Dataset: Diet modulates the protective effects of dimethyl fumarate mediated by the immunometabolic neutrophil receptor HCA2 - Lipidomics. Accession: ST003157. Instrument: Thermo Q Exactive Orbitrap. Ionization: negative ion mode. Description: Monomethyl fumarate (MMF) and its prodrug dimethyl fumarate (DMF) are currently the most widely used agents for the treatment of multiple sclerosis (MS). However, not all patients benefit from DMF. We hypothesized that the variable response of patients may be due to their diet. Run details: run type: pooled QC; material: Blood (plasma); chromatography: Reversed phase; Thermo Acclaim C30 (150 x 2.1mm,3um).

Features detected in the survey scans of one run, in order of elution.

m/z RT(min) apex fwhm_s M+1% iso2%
1149.790 24.93 4.7e4 33 - -
1154.929 24.93 4.1e4 239 - -
469.914 24.93 3.7e4 257 - -
810.863 24.93 3.4e4 116 - -
1389.207 24.93 2.8e4 36 - -
919.082 24.98 3.2e4 213 - -
1070.796 24.98 3.0e4 87 - -
1218.785 24.98 2.8e4 98 - -
1156.930 25.01 3.2e4 44 - -
1340.749 25.06 3.4e4 90 - -
1134.795 25.08 3.4e4 57 - -
1240.025 25.10 2.7e4 210 - -
668.366 25.13 2.9e4 39 - -
976.849 25.15 3.8e4 195 - -
1003.833 25.22 4.3e4 100 - -
1112.823 25.22 3.0e4 49 - -
808.881 25.22 2.8e4 63 - -
719.861 25.29 3.1e4 206 - -
1095.820 25.31 3.2e4 205 - -
1408.740 25.31 2.8e4 14 - -
1071.823 25.33 3.2e4 179 - -
991.810 25.36 3.0e4 82 - -
809.852 25.39 8.3e4 420 - -
971.833 25.39 2.8e4 55 - -
1215.803 25.41 3.0e4 108 - -
906.835 25.41 2.7e4 17 - -
945.827 25.57 6.9e4 448 - -
1408.736 25.62 2.9e4 66 - -
1190.756 25.64 4.7e4 256 - -
1183.963 25.64 3.1e4 199 - -
1081.803 25.66 4.3e4 376 - -
770.865 25.79 2.8e4 40 - -
1192.989 25.99 4.9e4 201 - -
697.888 25.99 4.1e4 28 - -
1285.766 25.99 3.5e4 205 - -
1267.053 25.99 3.0e4 20 76 -
1417.240 26.01 3.0e4 16 64 -
1217.779 26.06 3.7e4 257 - -
1109.898 26.06 2.7e4 109 - -
1201.788 26.13 3.9e4 179 - -
